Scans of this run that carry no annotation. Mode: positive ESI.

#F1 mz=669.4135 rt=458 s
pico 339.183 intens. 38
pico 340.188 intens. 10
pico 341.196 intens. 2
pico 353.199 intens. 100
pico 354.203 intens. 21
pico 355.187 intens. 4
pico 356.188 intens. 5
pico 651.407 intens. 3
pico 667.397 intens. 4
pico 669.413 intens. 98

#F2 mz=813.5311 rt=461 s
pico 467.274 intens. 3
pico 527.296 intens. 52
pico 528.300 intens. 18
pico 529.303 intens. 4
pico 753.507 intens. 1
pico 811.514 intens. 2
pico 813.531 intens. 100

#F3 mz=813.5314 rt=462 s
pico 467.273 intens. 4
pico 468.277 intens. 1
pico 527.296 intens. 57
pico 528.299 intens. 18
pico 529.302 intens. 3
pico 753.510 intens. 1
pico 813.531 intens. 100

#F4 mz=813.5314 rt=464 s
pico 467.273 intens. 6
pico 468.276 intens. 2
pico 509.285 intens. 3
pico 527.296 intens. 81
pico 528.300 intens. 28
pico 529.303 intens. 5
pico 753.508 intens. 2
pico 811.519 intens. 2
pico 813.531 intens. 100

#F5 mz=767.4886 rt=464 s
pico 184.052 intens. 100
pico 185.057 intens. 4
pico 339.183 intens. 15
pico 340.188 intens. 3
pico 451.276 intens. 9
pico 452.278 intens. 3
pico 765.468 intens. 3
pico 767.488 intens. 71

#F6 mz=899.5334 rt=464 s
pico 184.052 intens. 4
pico 313.265 intens. 7
pico 353.193 intens. 4
pico 509.285 intens. 14
pico 510.294 intens. 5
pico 569.303 intens. 15
pico 570.311 intens. 6
pico 809.545 intens. 3
pico 813.527 intens. 4
pico 839.514 intens. 24
pico 840.516 intens. 15
pico 841.515 intens. 7
pico 897.554 intens. 3
pico 899.533 intens. 100

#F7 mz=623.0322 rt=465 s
pico 331.944 intens. 7
pico 339.180 intens. 5
pico 351.952 intens. 5
pico 393.965 intens. 13
pico 413.972 intens. 12
pico 415.966 intens. 10
pico 455.982 intens. 11
pico 457.979 intens. 5
pico 475.988 intens. 11
pico 477.985 intens. 30
pico 540.004 intens. 79
pico 541.005 intens. 9
pico 558.015 intens. 22
pico 623.032 intens. 100

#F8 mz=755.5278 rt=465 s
pico 119.056 intens. 20
pico 121.073 intens. 20
pico 135.090 intens. 31
pico 147.092 intens. 22
pico 184.051 intens. 38
pico 294.303 intens. 18
pico 307.285 intens. 18
pico 361.265 intens. 100
pico 362.266 intens. 26
pico 392.284 intens. 23
pico 467.277 intens. 29
pico 473.300 intens. 18
pico 677.494 intens. 21
pico 753.508 intens. 58

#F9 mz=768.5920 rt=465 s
pico 135.090 intens. 2
pico 184.052 intens. 100
pico 185.056 intens. 4
pico 339.184 intens. 7
pico 451.277 intens. 6
pico 765.474 intens. 5
pico 766.476 intens. 4
pico 768.595 intens. 7

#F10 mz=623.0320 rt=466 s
pico 331.944 intens. 6
pico 351.950 intens. 6
pico 353.947 intens. 5
pico 393.964 intens. 13
pico 413.969 intens. 8
pico 415.967 intens. 9
pico 455.984 intens. 12
pico 457.978 intens. 4
pico 475.990 intens. 17
pico 477.985 intens. 30
pico 540.004 intens. 74
pico 541.006 intens. 10
pico 558.017 intens. 21
pico 623.032 intens. 100

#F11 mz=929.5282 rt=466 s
pico 140.043 intens. 2
pico 184.050 intens. 3
pico 527.301 intens. 1
pico 566.547 intens. 4
pico 653.314 intens. 6
pico 654.323 intens. 3
pico 656.279 intens. 1
pico 679.333 intens. 5
pico 680.326 intens. 1
pico 767.479 intens. 2
pico 813.535 intens. 2
pico 873.531 intens. 1
pico 927.531 intens. 2
pico 929.528 intens. 100

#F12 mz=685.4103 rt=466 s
pico 339.183 intens. 13
pico 353.198 intens. 39
pico 354.197 intens. 10
pico 355.179 intens. 61
pico 356.181 intens. 12
pico 357.189 intens. 7
pico 369.194 intens. 8
pico 399.208 intens. 100
pico 400.211 intens. 17
pico 623.407 intens. 8
pico 625.414 intens. 9
pico 682.444 intens. 7
pico 683.395 intens. 25
pico 683.430 intens. 30

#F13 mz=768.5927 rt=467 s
pico 124.972 intens. 2
pico 135.090 intens. 2
pico 184.052 intens. 100
pico 185.056 intens. 4
pico 339.184 intens. 6
pico 389.242 intens. 3
pico 449.262 intens. 6
pico 450.266 intens. 3
pico 451.276 intens. 5
pico 677.494 intens. 3
pico 765.474 intens. 16
pico 766.478 intens. 10
pico 768.591 intens. 7

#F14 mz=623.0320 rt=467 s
pico 289.929 intens. 5
pico 331.942 intens. 9
pico 351.952 intens. 5
pico 393.964 intens. 19
pico 413.969 intens. 9
pico 415.964 intens. 13
pico 455.983 intens. 15
pico 475.989 intens. 15
pico 477.985 intens. 32
pico 540.004 intens. 88
pico 541.008 intens. 9
pico 558.015 intens. 27
pico 621.395 intens. 5
pico 623.033 intens. 100

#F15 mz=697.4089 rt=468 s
pico 184.050 intens. 2
pico 339.186 intens. 1
pico 353.199 intens. 13
pico 354.203 intens. 3
pico 355.182 intens. 1
pico 367.179 intens. 24
pico 368.184 intens. 6
pico 369.194 intens. 2
pico 385.231 intens. 2
pico 637.384 intens. 1
pico 640.408 intens. 1
pico 655.404 intens. 1
pico 695.396 intens. 1
pico 697.409 intens. 100

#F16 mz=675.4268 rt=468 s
pico 151.088 intens. 23
pico 179.085 intens. 100
pico 203.124 intens. 23
pico 256.178 intens. 34
pico 339.186 intens. 26
pico 356.186 intens. 44
pico 597.393 intens. 23
pico 625.389 intens. 74
pico 626.395 intens. 26
pico 643.398 intens. 37
pico 644.407 intens. 24
pico 672.396 intens. 47
pico 673.428 intens. 34
pico 675.425 intens. 24

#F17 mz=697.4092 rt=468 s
pico 179.084 intens. 1
pico 285.228 intens. 1
pico 339.191 intens. 1
pico 353.199 intens. 14
pico 354.203 intens. 2
pico 367.180 intens. 22
pico 368.184 intens. 4
pico 369.181 intens. 1
pico 639.398 intens. 1
pico 695.372 intens. 1
pico 697.409 intens. 100

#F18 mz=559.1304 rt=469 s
pico 133.075 intens. 2
pico 153.067 intens. 3
pico 197.061 intens. 3
pico 268.980 intens. 3
pico 301.051 intens. 3
pico 302.195 intens. 3
pico 339.180 intens. 4
pico 341.151 intens. 2
pico 501.385 intens. 3
pico 555.342 intens. 3
pico 556.354 intens. 20
pico 556.521 intens. 2
pico 557.358 intens. 7
pico 559.130 intens. 100

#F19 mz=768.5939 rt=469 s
pico 135.091 intens. 2
pico 184.052 intens. 100
pico 185.054 intens. 6
pico 339.183 intens. 11
pico 340.188 intens. 3
pico 451.277 intens. 12
pico 452.282 intens. 4
pico 765.474 intens. 5
pico 766.473 intens. 2
pico 768.590 intens. 8

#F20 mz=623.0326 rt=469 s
pico 289.933 intens. 8
pico 331.943 intens. 10
pico 339.183 intens. 9
pico 351.948 intens. 6
pico 393.963 intens. 15
pico 413.970 intens. 8
pico 415.965 intens. 11
pico 455.982 intens. 17
pico 475.988 intens. 17
pico 477.986 intens. 30
pico 540.004 intens. 85
pico 541.005 intens. 8
pico 558.016 intens. 26
pico 623.032 intens. 100

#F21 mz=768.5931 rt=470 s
pico 184.052 intens. 100
pico 185.055 intens. 7
pico 339.183 intens. 12
pico 340.186 intens. 3
pico 451.276 intens. 13
pico 452.282 intens. 3
pico 765.476 intens. 4
pico 766.475 intens. 3
pico 768.593 intens. 5

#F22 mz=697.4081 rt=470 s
pico 184.052 intens. 5
pico 333.194 intens. 3
pico 339.183 intens. 4
pico 353.201 intens. 17
pico 354.202 intens. 4
pico 355.181 intens. 4
pico 367.179 intens. 30
pico 368.184 intens. 11
pico 369.192 intens. 3
pico 373.233 intens. 3
pico 639.398 intens. 4
pico 640.404 intens. 3
pico 695.394 intens. 4
pico 697.410 intens. 100

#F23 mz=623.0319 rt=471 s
pico 331.944 intens. 8
pico 339.184 intens. 15
pico 351.952 intens. 7
pico 393.963 intens. 18
pico 413.972 intens. 8
pico 415.966 intens. 10
pico 455.983 intens. 14
pico 475.990 intens. 18
pico 477.987 intens. 27
pico 540.004 intens. 76
pico 541.007 intens. 9
pico 558.014 intens. 29
pico 621.390 intens. 7
pico 623.032 intens. 100

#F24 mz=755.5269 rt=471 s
pico 121.073 intens. 22
pico 133.075 intens. 18
pico 135.089 intens. 22
pico 184.052 intens. 66
pico 203.162 intens. 23
pico 307.291 intens. 19
pico 361.263 intens. 100
pico 362.269 intens. 33
pico 392.286 intens. 27
pico 467.274 intens. 77
pico 468.278 intens. 19
pico 752.495 intens. 16
pico 753.509 intens. 71
pico 755.523 intens. 17

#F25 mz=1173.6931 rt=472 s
pico 184.051 intens. 1
pico 527.293 intens. 1
pico 528.303 intens. 1
pico 555.348 intens. 2
pico 711.445 intens. 1
pico 767.490 intens. 1
pico 768.490 intens. 1
pico 813.529 intens. 1
pico 815.490 intens. 1
pico 857.491 intens. 5
pico 858.495 intens. 2
pico 1114.661 intens. 1
pico 1171.677 intens. 1
pico 1173.694 intens. 100

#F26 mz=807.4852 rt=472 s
pico 184.052 intens. 25
pico 339.184 intens. 30
pico 431.249 intens. 24
pico 432.254 intens. 6
pico 467.275 intens. 5
pico 525.274 intens. 6
pico 527.296 intens. 46
pico 528.301 intens. 5
pico 603.496 intens. 6
pico 747.461 intens. 100
pico 748.465 intens. 53
pico 749.467 intens. 16
pico 805.498 intens. 9
pico 807.481 intens. 37

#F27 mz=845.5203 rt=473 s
pico 104.075 intens. 7
pico 184.053 intens. 37
pico 468.273 intens. 5
pico 527.297 intens. 15
pico 528.303 intens. 59
pico 529.311 intens. 13
pico 530.308 intens. 4
pico 657.582 intens. 18
pico 658.588 intens. 7
pico 783.475 intens. 4
pico 841.515 intens. 7
pico 842.526 intens. 15
pico 843.507 intens. 67
pico 845.524 intens. 100

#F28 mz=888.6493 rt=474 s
pico 104.076 intens. 50
pico 184.052 intens. 31
pico 350.032 intens. 6
pico 368.043 intens. 8
pico 482.357 intens. 35
pico 483.353 intens. 7
pico 510.389 intens. 29
pico 511.394 intens. 10
pico 520.509 intens. 20
pico 544.314 intens. 8
pico 701.607 intens. 9
pico 870.640 intens. 9
pico 885.515 intens. 6
pico 888.651 intens. 100

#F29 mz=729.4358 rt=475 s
pico 175.052 intens. 2
pico 184.053 intens. 12
pico 321.306 intens. 4
pico 339.183 intens. 5
pico 353.200 intens. 26
pico 354.205 intens. 6
pico 399.208 intens. 79
pico 400.212 intens. 18
pico 401.215 intens. 3
pico 726.410 intens. 2
pico 727.422 intens. 2
pico 729.436 intens. 100

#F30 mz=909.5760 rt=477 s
pico 459.306 intens. 20
pico 460.306 intens. 6
pico 473.249 intens. 3
pico 501.240 intens. 7
pico 567.290 intens. 4
pico 627.314 intens. 7
pico 849.553 intens. 7
pico 850.560 intens. 5
pico 851.553 intens. 7
pico 852.569 intens. 4
pico 905.531 intens. 5
pico 906.535 intens. 9
pico 907.533 intens. 3
pico 909.576 intens. 100

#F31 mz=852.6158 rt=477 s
pico 184.053 intens. 22
pico 428.307 intens. 6
pico 525.277 intens. 6
pico 527.298 intens. 16
pico 528.301 intens. 6
pico 665.591 intens. 7
pico 667.602 intens. 100
pico 668.607 intens. 42
pico 669.610 intens. 11
pico 813.534 intens. 23
pico 814.540 intens. 17
pico 815.541 intens. 8
pico 849.508 intens. 7
pico 850.507 intens. 7

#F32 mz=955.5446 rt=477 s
pico 333.231 intens. 1
pico 334.237 intens. 1
pico 355.180 intens. 1
pico 390.026 intens. 1
pico 517.272 intens. 1
pico 625.424 intens. 1
pico 654.427 intens. 1
pico 679.331 intens. 9
pico 680.336 intens. 3
pico 681.340 intens. 1
pico 793.487 intens. 1
pico 794.493 intens. 1
pico 955.545 intens. 100

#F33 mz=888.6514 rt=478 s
pico 104.076 intens. 48
pico 184.052 intens. 29
pico 368.039 intens. 7
pico 482.357 intens. 32
pico 483.368 intens. 8
pico 510.391 intens. 29
pico 511.400 intens. 6
pico 520.506 intens. 14
pico 521.514 intens. 5
pico 555.344 intens. 6
pico 701.608 intens. 9
pico 702.613 intens. 6
pico 870.645 intens. 8
pico 888.651 intens. 100

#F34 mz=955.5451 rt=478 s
pico 333.231 intens. 1
pico 355.175 intens. 1
pico 365.096 intens. 1
pico 390.025 intens. 1
pico 517.275 intens. 1
pico 541.372 intens. 2
pico 542.373 intens. 1
pico 653.424 intens. 1
pico 679.331 intens. 12
pico 680.337 intens. 4
pico 681.335 intens. 1
pico 793.490 intens. 1
pico 794.496 intens. 1
pico 955.545 intens. 100

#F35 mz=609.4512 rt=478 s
pico 109.071 intens. 24
pico 119.056 intens. 25
pico 133.073 intens. 27
pico 159.092 intens. 39
pico 161.108 intens. 50
pico 171.093 intens. 30
pico 173.111 intens. 24
pico 175.126 intens. 45
pico 241.179 intens. 39
pico 259.190 intens. 44
pico 333.232 intens. 73
pico 334.234 intens. 24
pico 541.367 intens. 49
pico 609.451 intens. 100

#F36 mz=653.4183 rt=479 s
pico 123.053 intens. 9
pico 299.183 intens. 6
pico 337.163 intens. 7
pico 339.185 intens. 30
pico 341.200 intens. 12
pico 353.201 intens. 6
pico 355.178 intens. 18
pico 367.180 intens. 65
pico 368.183 intens. 12
pico 370.209 intens. 6
pico 541.363 intens. 17
pico 623.403 intens. 7
pico 651.402 intens. 21
pico 653.421 intens. 100

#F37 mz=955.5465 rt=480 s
pico 339.180 intens. 1
pico 347.083 intens. 1
pico 390.029 intens. 1
pico 541.367 intens. 2
pico 542.380 intens. 1
pico 641.418 intens. 1
pico 653.315 intens. 5
pico 654.318 intens. 2
pico 655.313 intens. 1
pico 679.329 intens. 1
pico 705.347 intens. 2
pico 706.348 intens. 1
pico 793.488 intens. 2
pico 955.545 intens. 100

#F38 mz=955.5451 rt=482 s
pico 184.050 intens. 1
pico 390.025 intens. 1
pico 437.182 intens. 1
pico 440.314 intens. 5
pico 441.317 intens. 2
pico 541.368 intens. 11
pico 542.370 intens. 4
pico 625.423 intens. 2
pico 653.318 intens. 10
pico 654.325 intens. 4
pico 705.353 intens. 3
pico 706.350 intens. 2
pico 793.496 intens. 1
pico 955.545 intens. 100

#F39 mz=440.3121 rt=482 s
pico 124.010 intens. 27
pico 147.093 intens. 4
pico 180.076 intens. 3
pico 184.052 intens. 4
pico 235.112 intens. 3
pico 269.213 intens. 2
pico 376.311 intens. 28
pico 377.310 intens. 6
pico 425.288 intens. 4
pico 438.195 intens. 5
pico 440.312 intens. 100

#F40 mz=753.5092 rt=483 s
pico 184.052 intens. 18
pico 339.183 intens. 65
pico 340.189 intens. 12
pico 361.264 intens. 69
pico 362.268 intens. 22
pico 392.286 intens. 18
pico 435.281 intens. 11
pico 465.255 intens. 56
pico 466.262 intens. 20
pico 467.272 intens. 100
pico 468.276 intens. 37
pico 565.480 intens. 9
pico 751.493 intens. 90
pico 753.510 intens. 99

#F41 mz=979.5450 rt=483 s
pico 184.051 intens. 1
pico 541.370 intens. 1
pico 625.419 intens. 2
pico 626.422 intens. 1
pico 659.441 intens. 1
pico 677.323 intens. 6
pico 678.319 intens. 2
pico 679.314 intens. 1
pico 705.349 intens. 4
pico 975.627 intens. 1
pico 976.668 intens. 1
pico 977.576 intens. 1
pico 977.658 intens. 1
pico 979.544 intens. 100

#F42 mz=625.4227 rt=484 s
pico 338.174 intens. 4
pico 339.183 intens. 19
pico 340.186 intens. 5
pico 393.963 intens. 4
pico 455.983 intens. 2
pico 475.988 intens. 3
pico 477.987 intens. 5
pico 540.004 intens. 13
pico 541.007 intens. 2
pico 558.014 intens. 4
pico 622.029 intens. 100
pico 623.032 intens. 21
pico 623.410 intens. 3
pico 625.422 intens. 22

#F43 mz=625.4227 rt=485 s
pico 338.175 intens. 8
pico 339.183 intens. 18
pico 340.188 intens. 5
pico 393.964 intens. 3
pico 455.981 intens. 3
pico 475.991 intens. 4
pico 477.986 intens. 5
pico 540.004 intens. 13
pico 541.007 intens. 3
pico 558.015 intens. 5
pico 622.029 intens. 100
pico 623.032 intens. 22
pico 623.406 intens. 7
pico 625.422 intens. 19

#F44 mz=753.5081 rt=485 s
pico 184.052 intens. 8
pico 319.213 intens. 7
pico 339.182 intens. 13
pico 361.264 intens. 28
pico 362.267 intens. 8
pico 392.287 intens. 8
pico 397.235 intens. 12
pico 465.256 intens. 51
pico 466.261 intens. 17
pico 467.271 intens. 88
pico 468.277 intens. 29
pico 469.279 intens. 6
pico 751.493 intens. 38
pico 753.508 intens. 100

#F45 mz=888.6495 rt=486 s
pico 104.076 intens. 34
pico 184.052 intens. 23
pico 368.044 intens. 6
pico 482.357 intens. 33
pico 483.362 intens. 7
pico 502.494 intens. 9
pico 510.389 intens. 20
pico 520.508 intens. 13
pico 544.317 intens. 6
pico 701.614 intens. 7
pico 702.611 intens. 7
pico 870.637 intens. 12
pico 886.626 intens. 9
pico 888.651 intens. 100

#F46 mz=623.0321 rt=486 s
pico 331.942 intens. 9
pico 339.182 intens. 49
pico 340.186 intens. 13
pico 351.951 intens. 8
pico 393.964 intens. 18
pico 413.969 intens. 11
pico 415.966 intens. 11
pico 455.983 intens. 18
pico 475.989 intens. 22
pico 477.985 intens. 33
pico 540.004 intens. 93
pico 541.009 intens. 11
pico 558.014 intens. 31
pico 623.032 intens. 100

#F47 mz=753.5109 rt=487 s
pico 184.052 intens. 7
pico 203.159 intens. 5
pico 319.213 intens. 12
pico 339.184 intens. 17
pico 361.266 intens. 25
pico 362.267 intens. 10
pico 392.284 intens. 11
pico 465.259 intens. 21
pico 466.261 intens. 10
pico 467.272 intens. 86
pico 468.277 intens. 41
pico 469.283 intens. 7
pico 751.489 intens. 23
pico 753.509 intens. 100

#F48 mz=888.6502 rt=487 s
pico 104.075 intens. 43
pico 184.052 intens. 24
pico 482.360 intens. 28
pico 483.359 intens. 6
pico 502.497 intens. 5
pico 510.388 intens. 25
pico 511.392 intens. 7
pico 520.506 intens. 9
pico 521.510 intens. 6
pico 701.610 intens. 9
pico 702.613 intens. 5
pico 870.594 intens. 5
pico 870.640 intens. 8
pico 888.651 intens. 100

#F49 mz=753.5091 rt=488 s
pico 184.051 intens. 7
pico 307.289 intens. 3
pico 319.215 intens. 14
pico 361.264 intens. 19
pico 362.268 intens. 3
pico 392.284 intens. 4
pico 465.257 intens. 7
pico 466.263 intens. 2
pico 467.273 intens. 100
pico 468.276 intens. 39
pico 469.281 intens. 10
pico 750.480 intens. 6
pico 751.491 intens. 8
pico 753.508 intens. 86

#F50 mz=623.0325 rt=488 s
pico 331.942 intens. 10
pico 339.183 intens. 41
pico 340.187 intens. 10
pico 393.964 intens. 16
pico 413.969 intens. 7
pico 415.967 intens. 8
pico 455.983 intens. 15
pico 457.976 intens. 5
pico 475.987 intens. 14
pico 477.985 intens. 33
pico 540.005 intens. 81
pico 541.008 intens. 11
pico 558.012 intens. 22
pico 623.031 intens. 100

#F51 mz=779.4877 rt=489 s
pico 184.052 intens. 16
pico 196.052 intens. 3
pico 301.200 intens. 2
pico 353.199 intens. 18
pico 354.201 intens. 5
pico 365.203 intens. 4
pico 449.262 intens. 46
pico 450.263 intens. 15
pico 451.269 intens. 2
pico 495.271 intens. 2
pico 638.389 intens. 1
pico 695.423 intens. 2
pico 696.426 intens. 1
pico 779.488 intens. 100

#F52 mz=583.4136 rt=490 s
pico 107.055 intens. 52
pico 119.057 intens. 80
pico 121.072 intens. 56
pico 133.074 intens. 79
pico 143.060 intens. 57
pico 145.075 intens. 83
pico 157.077 intens. 100
pico 171.094 intens. 82
pico 173.110 intens. 75
pico 183.095 intens. 84
pico 185.112 intens. 53
pico 195.097 intens. 67
pico 209.113 intens. 88
pico 221.114 intens. 53

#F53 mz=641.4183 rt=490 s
pico 262.240 intens. 6
pico 264.254 intens. 4
pico 325.203 intens. 4
pico 339.182 intens. 5
pico 341.201 intens. 4
pico 355.179 intens. 80
pico 356.182 intens. 16
pico 357.188 intens. 3
pico 500.482 intens. 7
pico 502.495 intens. 4
pico 518.488 intens. 8
pico 520.505 intens. 8
pico 639.405 intens. 9
pico 641.417 intens. 100

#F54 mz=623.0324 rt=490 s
pico 331.944 intens. 11
pico 339.183 intens. 21
pico 340.189 intens. 9
pico 351.950 intens. 10
pico 393.963 intens. 14
pico 413.972 intens. 11
pico 415.967 intens. 14
pico 455.985 intens. 14
pico 475.986 intens. 24
pico 477.985 intens. 33
pico 540.004 intens. 88
pico 541.009 intens. 9
pico 558.016 intens. 27
pico 623.032 intens. 100

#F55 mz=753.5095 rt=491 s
pico 184.053 intens. 18
pico 203.159 intens. 9
pico 339.186 intens. 14
pico 361.265 intens. 71
pico 362.268 intens. 16
pico 392.288 intens. 23
pico 393.196 intens. 9
pico 465.258 intens. 83
pico 466.261 intens. 34
pico 467.272 intens. 69
pico 468.278 intens. 24
pico 750.485 intens. 25
pico 751.491 intens. 100
pico 753.508 intens. 56

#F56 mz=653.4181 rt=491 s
pico 309.207 intens. 2
pico 367.179 intens. 100
pico 368.182 intens. 22
pico 369.187 intens. 3
pico 653.418 intens. 27

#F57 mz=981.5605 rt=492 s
pico 333.235 intens. 1
pico 334.236 intens. 1
pico 355.173 intens. 1
pico 653.416 intens. 1
pico 679.335 intens. 7
pico 680.336 intens. 3
pico 681.333 intens. 1
pico 705.348 intens. 2
pico 706.349 intens. 1
pico 819.509 intens. 1
pico 820.520 intens. 1
pico 981.561 intens. 100

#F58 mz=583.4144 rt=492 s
pico 119.057 intens. 65
pico 131.058 intens. 75
pico 133.074 intens. 100
pico 145.075 intens. 75
pico 147.090 intens. 70
pico 157.076 intens. 53
pico 159.092 intens. 74
pico 171.094 intens. 82
pico 173.110 intens. 89
pico 195.098 intens. 54
pico 197.114 intens. 78
pico 209.113 intens. 60
pico 223.130 intens. 53
pico 581.416 intens. 60

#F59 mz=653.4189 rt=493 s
pico 339.186 intens. 3
pico 353.161 intens. 3
pico 353.202 intens. 4
pico 367.180 intens. 100
pico 368.182 intens. 19
pico 369.183 intens. 3
pico 453.270 intens. 2
pico 651.411 intens. 3
pico 653.417 intens. 26

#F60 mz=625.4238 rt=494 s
pico 339.182 intens. 7
pico 340.188 intens. 2
pico 393.965 intens. 2
pico 413.970 intens. 2
pico 455.984 intens. 2
pico 475.990 intens. 3
pico 477.987 intens. 4
pico 540.004 intens. 13
pico 541.008 intens. 3
pico 558.015 intens. 3
pico 622.028 intens. 100
pico 623.032 intens. 22
pico 623.408 intens. 4
pico 625.422 intens. 13

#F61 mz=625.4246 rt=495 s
pico 339.182 intens. 9
pico 340.188 intens. 3
pico 393.965 intens. 2
pico 455.981 intens. 3
pico 475.987 intens. 3
pico 477.987 intens. 4
pico 540.004 intens. 13
pico 541.006 intens. 2
pico 558.015 intens. 4
pico 622.028 intens. 100
pico 623.031 intens. 25
pico 623.405 intens. 6
pico 625.422 intens. 19

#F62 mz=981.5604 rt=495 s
pico 91.006 intens. 1
pico 184.051 intens. 2
pico 331.184 intens. 1
pico 623.405 intens. 3
pico 624.418 intens. 2
pico 625.418 intens. 4
pico 642.444 intens. 1
pico 669.428 intens. 2
pico 679.332 intens. 7
pico 681.349 intens. 1
pico 705.346 intens. 3
pico 978.656 intens. 2
pico 979.609 intens. 3
pico 981.559 intens. 100

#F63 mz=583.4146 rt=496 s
pico 107.055 intens. 72
pico 119.057 intens. 88
pico 121.072 intens. 100
pico 133.073 intens. 69
pico 145.075 intens. 87
pico 157.077 intens. 86
pico 169.079 intens. 64
pico 173.110 intens. 93
pico 183.096 intens. 83
pico 195.097 intens. 65
pico 197.112 intens. 80
pico 199.127 intens. 64
pico 209.114 intens. 86
pico 235.132 intens. 66

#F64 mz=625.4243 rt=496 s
pico 339.184 intens. 17
pico 340.187 intens. 5
pico 393.964 intens. 3
pico 475.990 intens. 3
pico 477.984 intens. 5
pico 540.005 intens. 12
pico 541.005 intens. 3
pico 558.016 intens. 5
pico 622.029 intens. 100
pico 623.032 intens. 23
pico 623.409 intens. 9
pico 625.423 intens. 18

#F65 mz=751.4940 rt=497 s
pico 184.052 intens. 13
pico 203.160 intens. 4
pico 307.287 intens. 3
pico 319.212 intens. 4
pico 339.183 intens. 8
pico 361.264 intens. 17
pico 392.285 intens. 4
pico 465.258 intens. 10
pico 466.259 intens. 4
pico 467.273 intens. 100
pico 468.276 intens. 28
pico 469.279 intens. 4
pico 749.484 intens. 5
pico 751.491 intens. 26

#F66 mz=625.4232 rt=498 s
pico 331.942 intens. 2
pico 339.183 intens. 17
pico 340.185 intens. 3
pico 393.962 intens. 3
pico 455.980 intens. 3
pico 475.992 intens. 3
pico 477.984 intens. 6
pico 540.004 intens. 12
pico 541.008 intens. 3
pico 558.014 intens. 5
pico 622.028 intens. 100
pico 623.031 intens. 26
pico 623.409 intens. 4
pico 625.423 intens. 18

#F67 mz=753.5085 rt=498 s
pico 133.073 intens. 4
pico 184.053 intens. 7
pico 319.212 intens. 6
pico 361.264 intens. 27
pico 362.268 intens. 8
pico 392.284 intens. 8
pico 465.255 intens. 10
pico 466.260 intens. 5
pico 467.272 intens. 100
pico 468.277 intens. 33
pico 469.281 intens. 6
pico 485.283 intens. 8
pico 751.492 intens. 18
pico 753.510 intens. 48

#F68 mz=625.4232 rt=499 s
pico 339.183 intens. 21
pico 340.188 intens. 5
pico 393.964 intens. 4
pico 415.966 intens. 2
pico 455.982 intens. 2
pico 475.989 intens. 4
pico 477.986 intens. 6
pico 540.004 intens. 13
pico 541.007 intens. 2
pico 558.015 intens. 4
pico 622.029 intens. 100
pico 623.033 intens. 23
pico 623.408 intens. 5
pico 625.423 intens. 20

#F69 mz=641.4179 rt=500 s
pico 262.238 intens. 5
pico 263.239 intens. 3
pico 264.253 intens. 4
pico 339.184 intens. 4
pico 341.196 intens. 2
pico 355.179 intens. 100
pico 356.183 intens. 20
pico 357.185 intens. 5
pico 500.476 intens. 6
pico 502.493 intens. 4
pico 518.490 intens. 9
pico 520.504 intens. 3
pico 639.399 intens. 4
pico 641.418 intens. 74

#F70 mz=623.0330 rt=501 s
pico 331.944 intens. 12
pico 339.183 intens. 60
pico 340.188 intens. 12
pico 351.951 intens. 10
pico 393.963 intens. 21
pico 413.970 intens. 12
pico 415.968 intens. 12
pico 455.982 intens. 18
pico 475.990 intens. 23
pico 477.986 intens. 35
pico 540.004 intens. 84
pico 541.006 intens. 8
pico 558.016 intens. 26
pico 623.031 intens. 100

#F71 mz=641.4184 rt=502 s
pico 262.239 intens. 14
pico 264.253 intens. 13
pico 280.251 intens. 7
pico 339.182 intens. 8
pico 355.178 intens. 93
pico 356.178 intens. 13
pico 357.186 intens. 6
pico 500.479 intens. 15
pico 502.497 intens. 11
pico 518.489 intens. 24
pico 520.507 intens. 7
pico 638.498 intens. 6
pico 639.408 intens. 6
pico 641.420 intens. 100

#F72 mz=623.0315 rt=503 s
pico 289.931 intens. 8
pico 331.943 intens. 10
pico 339.182 intens. 28
pico 393.964 intens. 25
pico 413.969 intens. 13
pico 415.968 intens. 12
pico 455.983 intens. 18
pico 457.978 intens. 7
pico 475.990 intens. 19
pico 477.985 intens. 38
pico 540.004 intens. 91
pico 541.006 intens. 9
pico 558.015 intens. 29
pico 623.032 intens. 100

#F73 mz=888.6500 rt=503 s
pico 104.076 intens. 45
pico 184.052 intens. 30
pico 207.980 intens. 6
pico 482.358 intens. 40
pico 483.356 intens. 7
pico 510.389 intens. 25
pico 511.392 intens. 8
pico 520.508 intens. 8
pico 521.507 intens. 4
pico 701.609 intens. 7
pico 702.614 intens. 8
pico 870.628 intens. 9
pico 886.602 intens. 9
pico 888.647 intens. 100

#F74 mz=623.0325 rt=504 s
pico 331.943 intens. 8
pico 339.184 intens. 37
pico 340.188 intens. 7
pico 351.953 intens. 7
pico 393.963 intens. 17
pico 413.969 intens. 12
pico 415.966 intens. 11
pico 455.983 intens. 17
pico 475.990 intens. 19
pico 477.985 intens. 36
pico 540.004 intens. 80
pico 541.006 intens. 9
pico 558.016 intens. 31
pico 623.032 intens. 100

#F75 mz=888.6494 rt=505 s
pico 104.076 intens. 45
pico 184.053 intens. 33
pico 328.105 intens. 4
pico 368.042 intens. 4
pico 482.357 intens. 25
pico 483.361 intens. 6
pico 510.388 intens. 23
pico 511.398 intens. 6
pico 520.502 intens. 7
pico 701.608 intens. 15
pico 870.619 intens. 9
pico 871.647 intens. 5
pico 886.615 intens. 7
pico 888.648 intens. 100

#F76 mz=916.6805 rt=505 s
pico 104.076 intens. 52
pico 184.054 intens. 26
pico 328.110 intens. 5
pico 368.044 intens. 4
pico 492.375 intens. 7
pico 510.389 intens. 65
pico 511.392 intens. 18
pico 572.349 intens. 8
pico 590.365 intens. 5
pico 898.675 intens. 10
pico 899.664 intens. 9
pico 912.719 intens. 7
pico 913.735 intens. 6
pico 916.682 intens. 100

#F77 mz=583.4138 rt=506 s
pico 107.055 intens. 55
pico 119.057 intens. 93
pico 145.076 intens. 74
pico 157.076 intens. 100
pico 159.092 intens. 56
pico 169.079 intens. 57
pico 171.095 intens. 92
pico 173.110 intens. 84
pico 183.095 intens. 71
pico 185.110 intens. 50
pico 195.097 intens. 88
pico 197.111 intens. 77
pico 209.114 intens. 92
pico 223.130 intens. 78

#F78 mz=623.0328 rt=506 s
pico 289.932 intens. 6
pico 331.943 intens. 9
pico 339.184 intens. 41
pico 340.189 intens. 7
pico 393.965 intens. 22
pico 413.965 intens. 7
pico 415.970 intens. 11
pico 455.982 intens. 13
pico 475.989 intens. 16
pico 477.986 intens. 31
pico 540.004 intens. 89
pico 541.007 intens. 7
pico 558.016 intens. 27
pico 623.031 intens. 100

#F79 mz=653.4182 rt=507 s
pico 309.207 intens. 2
pico 325.206 intens. 1
pico 337.160 intens. 1
pico 339.188 intens. 3
pico 353.169 intens. 1
pico 353.198 intens. 2
pico 355.177 intens. 1
pico 367.180 intens. 62
pico 368.183 intens. 22
pico 369.186 intens. 3
pico 590.405 intens. 1
pico 651.404 intens. 3
pico 653.419 intens. 100

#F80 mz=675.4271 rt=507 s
pico 151.088 intens. 21
pico 179.084 intens. 27
pico 329.233 intens. 20
pico 339.185 intens. 22
pico 341.198 intens. 22
pico 342.202 intens. 36
pico 373.187 intens. 28
pico 529.519 intens. 18
pico 547.527 intens. 24
pico 548.537 intens. 23
pico 625.385 intens. 17
pico 626.390 intens. 16
pico 672.432 intens. 100
pico 673.442 intens. 61

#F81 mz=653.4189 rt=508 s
pico 179.082 intens. 1
pico 309.207 intens. 1
pico 325.203 intens. 1
pico 339.181 intens. 1
pico 341.196 intens. 1
pico 353.162 intens. 1
pico 353.202 intens. 2
pico 367.179 intens. 36
pico 368.183 intens. 9
pico 369.186 intens. 1
pico 650.440 intens. 1
pico 651.398 intens. 2
pico 651.473 intens. 1
pico 653.418 intens. 100

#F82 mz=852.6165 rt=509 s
pico 99.085 intens. 5
pico 184.052 intens. 28
pico 428.313 intens. 12
pico 509.286 intens. 10
pico 569.310 intens. 15
pico 570.312 intens. 8
pico 665.590 intens. 9
pico 666.591 intens. 6
pico 667.605 intens. 100
pico 668.607 intens. 65
pico 669.608 intens. 14
pico 671.516 intens. 6
pico 789.469 intens. 8
pico 790.480 intens. 5

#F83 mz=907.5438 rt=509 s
pico 104.076 intens. 2
pico 313.264 intens. 1
pico 314.263 intens. 1
pico 538.525 intens. 1
pico 651.301 intens. 4
pico 652.306 intens. 1
pico 659.363 intens. 9
pico 660.371 intens. 2
pico 661.367 intens. 1
pico 745.492 intens. 1
pico 851.566 intens. 1
pico 852.570 intens. 1
pico 903.682 intens. 1
pico 907.544 intens. 100

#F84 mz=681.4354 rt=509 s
pico 339.183 intens. 2
pico 353.199 intens. 6
pico 369.196 intens. 19
pico 370.198 intens. 5
pico 371.206 intens. 2
pico 387.206 intens. 3
pico 399.206 intens. 3
pico 429.222 intens. 10
pico 430.224 intens. 3
pico 621.409 intens. 6
pico 622.414 intens. 2
pico 679.404 intens. 1
pico 679.462 intens. 1
pico 681.435 intens. 100

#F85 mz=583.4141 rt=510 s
pico 119.056 intens. 61
pico 121.072 intens. 44
pico 133.075 intens. 58
pico 143.059 intens. 58
pico 145.076 intens. 39
pico 157.077 intens. 100
pico 159.094 intens. 43
pico 171.095 intens. 59
pico 173.111 intens. 62
pico 195.096 intens. 50
pico 197.112 intens. 44
pico 209.114 intens. 52
pico 223.131 intens. 51
pico 261.151 intens. 37

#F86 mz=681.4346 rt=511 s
pico 298.177 intens. 2
pico 329.199 intens. 2
pico 339.181 intens. 3
pico 353.196 intens. 8
pico 355.179 intens. 2
pico 369.194 intens. 21
pico 370.197 intens. 3
pico 387.208 intens. 3
pico 399.207 intens. 31
pico 400.209 intens. 5
pico 429.216 intens. 7
pico 621.413 intens. 8
pico 622.408 intens. 3
pico 681.435 intens. 100

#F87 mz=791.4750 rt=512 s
pico 133.075 intens. 1
pico 184.052 intens. 20
pico 243.067 intens. 2
pico 509.289 intens. 1
pico 515.260 intens. 15
pico 516.261 intens. 5
pico 517.273 intens. 12
pico 518.275 intens. 4
pico 607.502 intens. 1
pico 625.429 intens. 1
pico 731.497 intens. 2
pico 733.506 intens. 1
pico 789.511 intens. 2
pico 791.474 intens. 100

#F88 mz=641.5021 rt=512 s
pico 95.053 intens. 16
pico 260.222 intens. 38
pico 262.240 intens. 15
pico 280.251 intens. 16
pico 334.303 intens. 20
pico 355.176 intens. 23
pico 498.463 intens. 93
pico 499.467 intens. 35
pico 500.479 intens. 25
pico 516.474 intens. 100
pico 517.480 intens. 38
pico 518.489 intens. 28
pico 520.505 intens. 14
pico 639.403 intens. 13

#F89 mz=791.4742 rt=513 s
pico 91.005 intens. 1
pico 184.052 intens. 22
pico 243.068 intens. 4
pico 333.235 intens. 1
pico 515.258 intens. 21
pico 516.265 intens. 5
pico 517.273 intens. 17
pico 518.279 intens. 5
pico 519.279 intens. 1
pico 731.497 intens. 1
pico 735.508 intens. 1
pico 788.582 intens. 1
pico 789.519 intens. 3
pico 791.474 intens. 100

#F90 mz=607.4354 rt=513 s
pico 93.037 intens. 25
pico 107.056 intens. 34
pico 131.058 intens. 23
pico 145.075 intens. 26
pico 161.109 intens. 25
pico 171.094 intens. 23
pico 173.111 intens. 24
pico 175.125 intens. 23
pico 213.144 intens. 27
pico 215.161 intens. 26
pico 333.233 intens. 45
pico 337.168 intens. 30
pico 355.178 intens. 100
pico 607.436 intens. 56

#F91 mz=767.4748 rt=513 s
pico 184.052 intens. 100
pico 185.056 intens. 6
pico 333.232 intens. 3
pico 491.259 intens. 6
pico 517.276 intens. 3
pico 764.564 intens. 2
pico 767.473 intens. 30

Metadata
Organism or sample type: Sarcophyton glaucum
MS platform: maXis
Preparation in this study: Dried coral extracted with dichloromethane-methanol (1:1); reverse-phase C18 LC, ESI positive mode on a Bruker maXis QTOF.
Study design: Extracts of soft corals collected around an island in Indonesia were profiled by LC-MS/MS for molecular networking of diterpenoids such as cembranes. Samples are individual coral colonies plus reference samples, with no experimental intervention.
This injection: method: C18 reverse phase, ESI positive, maXis; setting: marine, 5-30 m depth; material: soft coral, dried; extract: dichloromethane-methanol (1:1)
Dataset: Indonesian Marine Soft Coral in Sabang Island 2020
MassIVE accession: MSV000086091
